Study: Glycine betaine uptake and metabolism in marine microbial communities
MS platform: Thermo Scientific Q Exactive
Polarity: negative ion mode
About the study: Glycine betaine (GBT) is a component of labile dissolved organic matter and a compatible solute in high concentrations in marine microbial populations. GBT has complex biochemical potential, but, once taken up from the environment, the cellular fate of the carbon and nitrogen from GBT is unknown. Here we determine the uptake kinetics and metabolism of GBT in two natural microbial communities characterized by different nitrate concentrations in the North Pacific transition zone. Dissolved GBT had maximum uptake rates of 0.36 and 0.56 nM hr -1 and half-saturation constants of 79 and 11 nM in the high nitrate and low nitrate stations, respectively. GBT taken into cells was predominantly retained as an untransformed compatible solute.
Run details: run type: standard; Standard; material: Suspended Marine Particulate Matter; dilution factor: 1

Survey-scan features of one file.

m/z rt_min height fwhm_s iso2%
85.028 16.04 1.5e5 6 -
180.989 16.04 1.2e5 10 -
81.045 16.05 4.7e5 44 -
175.062 16.05 4.1e5 7 -
61.027 16.05 3.6e5 22 -
186.078 16.05 3.5e5 7 -
111.019 16.05 2.8e5 22 -
160.051 16.05 2.4e5 5 -
94.029 16.05 1.3e5 22 -
134.035 16.07 6.4e5 7 -
82.040 16.07 5.8e5 6 -
98.024 16.07 5.4e5 87 -
108.019 16.07 4.7e5 5 -
65.997 16.07 4.5e5 5 -
124.051 16.07 4.5e5 12 -
147.067 16.07 3.8e5 10 -
125.035 16.07 3.7e5 20 -
99.019 16.07 3.3e5 27 -
137.035 16.07 2.3e5 22 -
173.046 16.07 2.1e5 17 -
113.035 16.07 1.7e5 14 -
72.992 16.07 1.6e5 17 -
115.003 16.07 1.2e5 9 -
143.070 16.07 1.2e5 40 -
172.976 16.09 3.6e5 130 -
72.008 16.10 1.4e5 12 -
248.922 16.12 1.6e5 5 -
331.000 16.12 1.5e5 5 -
214.081 16.12 1.4e5 23 -
338.896 16.12 8.6e4 5 -
60.957 16.15 3.6e5 91 -
339.905 16.15 1.8e5 9 -
95.024 16.18 5.9e5 4 -
86.024 16.18 5.0e5 17 -
159.067 16.18 4.4e5 9 -
90.009 16.18 3.9e5 7 -
74.024 16.18 2.8e5 32 -
76.987 16.18 2.8e5 9 -
202.073 16.18 2.0e5 10 -
67.029 16.18 1.9e5 10 -
216.089 16.18 1.7e5 8 -
135.055 16.18 1.4e5 12 -
322.919 16.18 1.4e5 9 -
210.078 16.18 1.3e5 6 -
164.046 16.18 1.2e5 10 -
127.050 16.18 1.1e5 9 -
249.970 16.18 9.7e4 7 -
199.170 16.19 1.5e5 42 -
188.057 16.21 1.0e5 9 -
89.023 16.21 9.8e4 4 -
105.045 16.23 5.9e5 8 -
107.024 16.23 5.1e5 15 -
61.002 16.23 4.9e5 17 -
166.062 16.23 2.4e5 10 -
134.071 16.23 1.9e5 10 -
116.024 16.23 1.9e5 13 -
139.050 16.23 1.2e5 8 -
140.046 16.23 9.3e4 8 -
213.089 16.23 8.6e4 8 -
61.027 16.26 3.5e5 17 -
60.957 16.26 2.7e5 12 -
203.929 16.26 9.7e4 8 -
60.978 16.27 2.3e5 8 -
111.936 16.27 1.5e5 18 -
76.990 16.30 4.3e5 330 -
248.922 16.30 1.1e5 9 -
227.202 16.34 1.4e5 8 -
157.086 16.35 8.9e4 16 -
114.935 16.37 3.2e5 49 -
61.027 16.38 3.2e5 7 -
227.993 16.38 2.0e5 12 -
60.967 16.40 5.9e5 6 -
61.010 16.40 1.7e5 5 -
187.062 16.40 1.6e5 12 -
122.035 16.41 5.6e5 5 -
61.005 16.41 2.5e5 24 -
168.960 16.41 1.3e5 10 -
96.056 16.41 1.3e5 5 -
284.268 16.41 1.1e5 11 -
60.967 16.43 6.0e5 11 -
60.947 16.43 2.9e5 55 -
61.036 16.44 2.6e5 31 -
115.003 16.44 1.2e5 7 -
87.019 16.46 1.3e5 17 -
116.024 16.48 1.4e5 5 -
202.073 16.48 1.2e5 6 -
134.071 16.48 1.2e5 6 -
99.925 16.48 8.2e4 12 -
61.009 16.49 1.7e5 11 -
119.024 16.49 1.2e5 19 -
60.870 16.52 6.4e5 4 -
61.027 16.55 3.8e5 10 -
107.024 16.57 4.4e5 5 -
149.046 16.57 2.5e5 13 -
138.066 16.57 2.5e5 7 -
125.035 16.57 2.4e5 12 -
111.019 16.57 2.1e5 20 -
60.973 16.57 2.1e5 21 -
137.035 16.57 1.8e5 26 -
96.008 16.57 1.8e5 29 -
